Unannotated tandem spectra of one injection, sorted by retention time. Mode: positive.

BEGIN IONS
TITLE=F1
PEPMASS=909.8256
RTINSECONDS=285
86.0904 25
130.0475 23
147.0743 37
159.0897 20
173.0901 19
217.0811 22
234.1085 100
256.1289 26
284.1601 17
315.1806 17
351.2037 17
369.2148 24
430.2318 29
903.4382 19
END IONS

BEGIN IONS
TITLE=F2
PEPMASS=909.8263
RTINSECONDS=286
86.0920 21
129.0989 26
130.0466 26
147.0737 40
159.0891 27
201.0859 21
217.0812 30
234.1076 100
238.1195 21
256.1292 32
369.2129 27
430.2319 38
715.3582 21
903.4430 24
END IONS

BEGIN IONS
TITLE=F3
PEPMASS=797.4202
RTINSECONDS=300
70.0599 10
86.0917 17
116.0654 18
169.1315 100
197.1259 51
200.1389 12
312.1913 27
316.1302 49
345.1574 19
373.1515 63
374.1546 21
458.2390 34
486.2322 48
487.2385 20
END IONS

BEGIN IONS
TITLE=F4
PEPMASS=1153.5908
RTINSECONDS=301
169.1323 15
279.1356 8
373.1523 11
458.2407 14
472.2410 100
473.2464 24
474.2412 5
486.2352 24
487.2316 9
522.2885 6
583.2894 8
668.3652 25
669.3668 13
682.3575 10
END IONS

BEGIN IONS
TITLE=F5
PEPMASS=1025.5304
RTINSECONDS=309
169.1311 49
183.1481 17
211.1452 15
344.1815 100
345.1878 17
373.1518 33
374.1541 9
458.2417 44
486.2346 44
487.2372 11
540.2997 25
541.3120 9
583.2936 13
682.3561 16
END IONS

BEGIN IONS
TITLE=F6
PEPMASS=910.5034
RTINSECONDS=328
70.0595 13
86.0911 12
169.1315 70
197.1256 11
229.1551 100
230.1594 11
316.1305 21
345.1573 15
373.1526 64
425.2784 19
458.2408 35
459.2428 14
486.2359 62
583.2950 11
END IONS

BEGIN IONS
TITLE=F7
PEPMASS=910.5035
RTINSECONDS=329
86.0921 17
169.1322 59
170.1360 10
229.1554 100
316.1290 35
345.1537 8
373.1521 62
374.1509 15
425.2690 8
458.2394 45
459.2403 11
486.2357 43
487.2397 22
583.2969 9
END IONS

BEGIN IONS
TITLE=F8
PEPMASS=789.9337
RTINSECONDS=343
70.0594 12
86.0913 24
169.1304 18
229.1536 100
259.1074 17
288.1342 10
316.1289 44
326.1699 21
343.1994 10
345.1541 9
373.1531 40
458.2396 19
537.2673 18
668.3577 12
END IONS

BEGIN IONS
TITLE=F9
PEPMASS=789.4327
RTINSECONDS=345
70.0596 16
86.0912 22
169.1312 21
183.1478 18
229.1545 100
230.1576 14
259.1075 18
316.1295 31
326.1712 26
345.1542 15
373.1517 41
458.2412 23
486.2386 15
537.2651 22
END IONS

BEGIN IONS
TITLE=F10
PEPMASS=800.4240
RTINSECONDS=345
86.0907 12
169.1327 14
229.1538 100
230.1532 10
259.1087 14
316.1285 19
327.1345 8
345.1520 8
373.1523 27
454.2286 9
458.2489 9
480.2222 9
486.2350 7
537.2666 9
END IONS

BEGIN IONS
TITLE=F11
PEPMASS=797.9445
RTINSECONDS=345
70.0582 10
86.0937 8
169.1332 10
183.1476 7
229.1540 100
230.1591 13
231.1102 7
259.1090 13
316.1281 29
373.1505 28
374.1675 8
454.2219 10
458.2415 12
537.2671 7
END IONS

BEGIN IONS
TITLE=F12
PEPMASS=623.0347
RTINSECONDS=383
323.1507 79
325.1565 57
475.9958 100
477.9934 47
539.9993 82
623.0281 93
END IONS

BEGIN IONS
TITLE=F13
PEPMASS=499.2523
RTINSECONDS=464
86.0920 10
104.1033 32
123.0379 6
124.9956 11
166.0614 3
181.0836 3
184.0719 100
185.0737 14
258.1105 4
313.2722 7
314.2752 3
478.3281 4
496.3385 5
497.3482 4
END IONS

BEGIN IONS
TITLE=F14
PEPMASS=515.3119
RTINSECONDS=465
71.0698 3
86.0913 10
104.1036 43
146.9793 17
184.0709 3
212.0495 3
240.1032 3
258.0480 3
267.1152 2
313.2742 18
415.2139 3
459.2480 100
460.2546 14
478.3285 9
END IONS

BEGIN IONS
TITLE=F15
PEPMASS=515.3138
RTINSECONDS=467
86.0920 16
104.1028 65
105.1069 7
121.0926 4
123.0380 14
146.9796 23
180.9508 4
184.0724 5
313.2745 30
415.2247 5
459.2491 100
460.2554 19
478.3316 7
485.7669 5
END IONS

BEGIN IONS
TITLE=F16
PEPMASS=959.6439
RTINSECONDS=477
104.1034 25
184.0725 22
185.0690 4
235.1285 4
258.1066 4
339.2933 4
438.2979 6
482.2601 4
485.2620 11
504.3451 10
522.3571 100
523.3584 29
524.3602 6
544.3390 5
END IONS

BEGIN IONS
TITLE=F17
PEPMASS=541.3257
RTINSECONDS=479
86.0910 9
104.1043 44
123.0400 6
135.1129 5
146.9792 26
184.0677 6
211.0934 6
239.0925 6
339.2929 17
340.2922 9
485.2629 100
486.2660 27
487.2781 6
504.3446 5
END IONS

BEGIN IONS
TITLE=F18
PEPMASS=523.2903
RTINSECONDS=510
86.0923 6
98.9803 2
104.1030 36
124.9980 6
173.0185 2
184.0720 100
185.0751 5
258.1104 4
341.3069 20
342.3082 3
506.3605 3
END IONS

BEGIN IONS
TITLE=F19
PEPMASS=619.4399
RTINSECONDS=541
97.0569 4
123.1165 3
135.0789 3
181.0862 3
223.0938 3
255.1245 3
313.1706 4
455.9867 3
475.9808 3
478.0067 3
540.0092 5
619.4409 100
END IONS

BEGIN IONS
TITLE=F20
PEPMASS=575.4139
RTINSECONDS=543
123.0392 13
125.0551 4
137.0524 6
237.1100 6
251.1260 5
269.1382 5
293.1787 6
329.1524 4
345.1372 4
575.4162 100
END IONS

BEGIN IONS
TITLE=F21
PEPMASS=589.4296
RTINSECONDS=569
123.0387 8
123.0768 5
137.0551 7
141.0900 5
181.0788 9
193.0864 5
209.0803 5
237.1072 4
269.1319 6
295.1518 6
329.1587 7
337.1631 4
587.4293 4
589.4304 100
END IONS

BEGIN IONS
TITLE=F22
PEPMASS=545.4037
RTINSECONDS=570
109.0989 4
121.0996 4
197.0788 4
267.1151 4
545.4037 100
END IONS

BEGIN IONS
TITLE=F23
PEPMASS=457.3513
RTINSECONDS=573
109.0938 5
123.0396 14
137.0520 5
149.1323 5
181.0842 7
209.0786 11
267.1235 5
343.1935 6
427.2953 5
457.3533 100
END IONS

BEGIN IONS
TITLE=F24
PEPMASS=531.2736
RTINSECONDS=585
97.0595 10
99.0386 7
109.0965 6
119.0823 100
120.0849 10
123.0387 8
133.0618 9
137.0970 6
181.0806 7
182.0815 6
195.0959 5
197.0786 7
209.0788 9
237.1104 6
END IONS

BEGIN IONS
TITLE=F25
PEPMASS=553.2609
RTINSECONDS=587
111.0732 6
123.0422 6
137.0537 14
181.0827 7
208.1063 5
209.0786 9
221.1135 6
237.1104 5
251.1220 7
281.1338 5
295.1199 11
323.1856 6
551.6432 6
553.2582 100
END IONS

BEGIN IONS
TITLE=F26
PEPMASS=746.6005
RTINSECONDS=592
123.0356 13
137.0522 8
179.0682 8
183.0645 7
184.0713 100
185.0777 13
193.0828 9
195.0959 7
197.0799 8
211.0955 5
255.1165 5
329.1521 6
385.1858 6
405.2564 5
END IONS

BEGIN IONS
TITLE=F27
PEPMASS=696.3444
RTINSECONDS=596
123.0401 4
147.1123 3
337.0212 6
393.0878 17
394.0893 5
525.1808 16
526.1805 4
581.2448 54
582.2460 21
583.2494 3
637.3062 25
638.3088 7
659.2881 100
660.2915 23
END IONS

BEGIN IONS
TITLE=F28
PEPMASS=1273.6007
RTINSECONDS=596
581.2433 34
582.2475 11
583.2515 4
637.3065 100
638.3114 36
639.3135 10
END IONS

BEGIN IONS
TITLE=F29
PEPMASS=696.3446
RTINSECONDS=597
137.0965 6
197.0766 11
223.0948 7
251.1261 8
323.1459 11
337.0315 9
393.0867 14
525.1804 14
581.2421 50
582.2487 28
637.3074 30
638.3079 14
659.2875 100
660.2908 26
END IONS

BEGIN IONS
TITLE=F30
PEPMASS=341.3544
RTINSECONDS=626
71.0801 7
85.0960 3
109.0972 6
121.0619 5
123.0374 4
130.1570 47
131.1599 5
137.0933 3
183.0579 4
186.2204 44
187.2220 6
209.0742 6
255.1156 4
341.3536 100
END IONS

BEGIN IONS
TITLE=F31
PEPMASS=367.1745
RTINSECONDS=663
85.0971 21
121.0574 37
123.0403 55
123.0757 17
137.0557 22
158.1872 100
179.0663 15
181.0824 30
186.2195 67
193.0864 15
195.0990 16
237.1114 17
365.1911 17
367.1768 16
END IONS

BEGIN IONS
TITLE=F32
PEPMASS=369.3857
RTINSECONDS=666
121.0607 12
121.0989 7
123.0387 14
130.1565 38
158.1891 11
164.0762 8
181.0818 7
186.2184 9
209.0776 12
214.2500 30
237.1149 9
255.1237 9
367.1716 8
369.3862 100
END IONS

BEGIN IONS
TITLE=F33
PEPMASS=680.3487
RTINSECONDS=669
215.1423 3
223.0506 9
271.2046 6
279.1140 10
335.1783 8
453.1233 9
509.1881 22
510.1887 7
565.2477 8
566.2468 2
621.3091 7
622.3204 3
643.2935 100
644.2944 21
END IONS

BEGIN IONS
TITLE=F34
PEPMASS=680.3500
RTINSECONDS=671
123.0381 10
137.0560 8
223.0542 12
237.1094 11
255.1200 7
271.2016 9
279.1135 9
335.1741 8
341.1590 7
453.1237 8
509.1856 13
565.2527 9
643.2948 100
644.2997 15
END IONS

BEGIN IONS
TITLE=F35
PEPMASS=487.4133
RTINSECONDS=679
121.0594 3
123.0411 7
123.1121 5
137.0568 6
163.0690 4
181.0752 4
209.0812 4
221.0724 3
221.1107 4
255.1205 3
277.1432 4
391.2847 3
485.3976 6
487.4128 100
END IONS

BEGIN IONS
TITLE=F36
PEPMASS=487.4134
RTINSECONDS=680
109.0982 8
113.0571 4
123.0373 14
137.0527 6
165.0864 7
181.0826 9
207.1008 5
209.0761 11
223.0933 7
237.1090 4
255.1199 5
485.2790 5
485.3962 13
487.4119 100
END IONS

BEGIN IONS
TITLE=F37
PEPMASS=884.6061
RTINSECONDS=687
113.0583 2
123.0387 5
137.0542 4
179.0684 2
181.0799 4
184.0719 3
195.0973 3
197.0774 3
225.0701 3
253.1069 3
277.1441 2
283.0172 3
285.1324 2
884.6068 100
END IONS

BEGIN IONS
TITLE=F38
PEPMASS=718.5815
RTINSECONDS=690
123.0388 16
137.0549 16
177.0887 11
184.0724 100
209.0775 11
211.0941 11
239.1258 10
253.1038 14
255.1213 16
311.1497 12
369.1889 10
538.5236 26
539.5267 20
556.5305 12
END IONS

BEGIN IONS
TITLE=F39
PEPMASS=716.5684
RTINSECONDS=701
123.0388 37
137.0547 22
181.0851 16
184.0708 61
209.0782 12
223.0903 9
237.1103 10
252.2673 15
255.1204 11
264.2697 100
265.2744 28
279.1231 10
282.2830 13
518.4903 10
END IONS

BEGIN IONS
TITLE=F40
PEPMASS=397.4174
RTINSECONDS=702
71.0802 3
85.0984 2
121.0587 2
123.0389 3
158.1866 2
186.2205 64
187.2217 6
193.0828 2
209.0788 3
214.2557 3
229.2274 2
267.1237 2
395.2050 2
397.4165 100
END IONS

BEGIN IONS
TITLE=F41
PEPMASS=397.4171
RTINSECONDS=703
85.0968 6
121.0592 8
123.0378 7
137.0961 3
177.0884 3
186.2201 58
187.2240 7
193.0806 3
207.0989 5
209.0769 6
214.2515 8
223.0936 4
267.1272 3
397.4166 100
END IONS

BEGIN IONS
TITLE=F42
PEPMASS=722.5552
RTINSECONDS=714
109.0980 10
123.0377 25
137.0567 16
183.0629 10
184.0732 51
193.0831 13
197.0757 11
209.0739 7
223.0936 9
237.1071 10
255.1185 11
279.2709 7
339.1798 8
722.5544 100
END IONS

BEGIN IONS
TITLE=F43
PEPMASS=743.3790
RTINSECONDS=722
123.0388 31
137.0552 24
181.0843 11
184.0727 100
195.0966 13
251.1317 12
255.1195 14
313.1633 11
325.1641 9
367.2128 11
383.1772 9
387.2048 9
603.5303 15
605.5508 11
END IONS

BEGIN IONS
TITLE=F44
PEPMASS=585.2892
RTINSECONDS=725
123.0373 100
137.0539 42
179.1012 27
181.0833 34
193.0819 25
209.0780 40
211.0961 23
223.0943 44
237.1040 33
238.1162 24
255.1215 26
295.1151 31
329.1579 27
341.1524 24
END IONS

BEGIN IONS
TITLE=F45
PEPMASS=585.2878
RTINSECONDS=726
123.0384 100
137.0556 68
179.1024 38
181.0804 32
193.0820 70
195.0975 45
209.0809 38
237.1469 29
251.1237 32
255.1184 28
267.1219 38
295.1478 38
313.1560 33
323.1482 41
END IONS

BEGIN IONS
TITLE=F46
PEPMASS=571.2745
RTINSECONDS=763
123.0384 100
137.0539 43
179.0667 20
181.0811 28
193.0819 19
195.0983 24
209.0783 25
237.1062 33
251.1250 28
255.1170 28
267.1197 28
313.1615 31
329.1584 22
569.4875 37
END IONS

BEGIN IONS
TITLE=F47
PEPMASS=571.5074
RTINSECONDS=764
121.0601 19
123.0378 34
137.0532 16
181.0819 13
183.0585 12
193.0842 13
195.0993 16
197.0781 12
209.0781 12
255.1210 19
325.1607 14
329.1590 14
569.4954 16
571.5073 100
END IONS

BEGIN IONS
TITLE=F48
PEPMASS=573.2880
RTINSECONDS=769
123.0382 36
137.0543 24
181.0817 25
193.0848 11
195.0952 17
197.0770 10
209.0786 14
223.0940 12
239.1252 9
255.1209 22
269.1337 9
313.1586 13
329.1570 16
571.5033 100
END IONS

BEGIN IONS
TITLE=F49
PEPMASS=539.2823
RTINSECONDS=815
123.0376 9
137.0557 4
165.0520 3
181.0784 3
207.0998 3
209.0779 3
223.0920 3
237.1072 4
281.2945 11
282.2797 100
283.2836 19
295.1530 5
299.3055 14
537.2657 4
END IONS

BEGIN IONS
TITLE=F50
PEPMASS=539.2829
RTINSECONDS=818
123.0380 33
137.0558 14
163.0729 13
179.1035 11
181.0822 27
209.0798 12
223.0927 13
235.1318 13
237.1064 12
249.1119 12
251.1254 13
279.1241 14
282.2794 100
283.2836 12
END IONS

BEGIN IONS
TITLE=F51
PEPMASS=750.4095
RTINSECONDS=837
123.0395 18
137.0530 11
181.0838 14
183.0626 8
193.0823 13
197.0772 10
209.0770 13
267.1199 9
329.1557 9
387.2053 8
709.3793 100
710.3831 43
711.3828 56
712.3868 21
END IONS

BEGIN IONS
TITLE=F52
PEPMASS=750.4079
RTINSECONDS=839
123.0347 17
137.0573 13
181.0834 9
195.0946 8
223.0933 14
237.1103 15
247.0914 8
255.1247 14
363.1766 8
467.2608 8
709.3820 100
710.3851 30
711.3809 38
712.3826 24
END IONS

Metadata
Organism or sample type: Homo sapiens
MS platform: maXis
Preparation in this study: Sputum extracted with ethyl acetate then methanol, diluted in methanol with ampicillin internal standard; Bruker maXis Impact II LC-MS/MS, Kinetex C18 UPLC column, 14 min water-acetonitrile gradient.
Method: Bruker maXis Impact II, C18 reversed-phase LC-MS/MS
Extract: ethyl acetate and methanol
Material: sputum
Clinical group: cystic fibrosis
Dataset: Longitudinal CF Sputum Samples
Keywords: Cystic Fibrosis
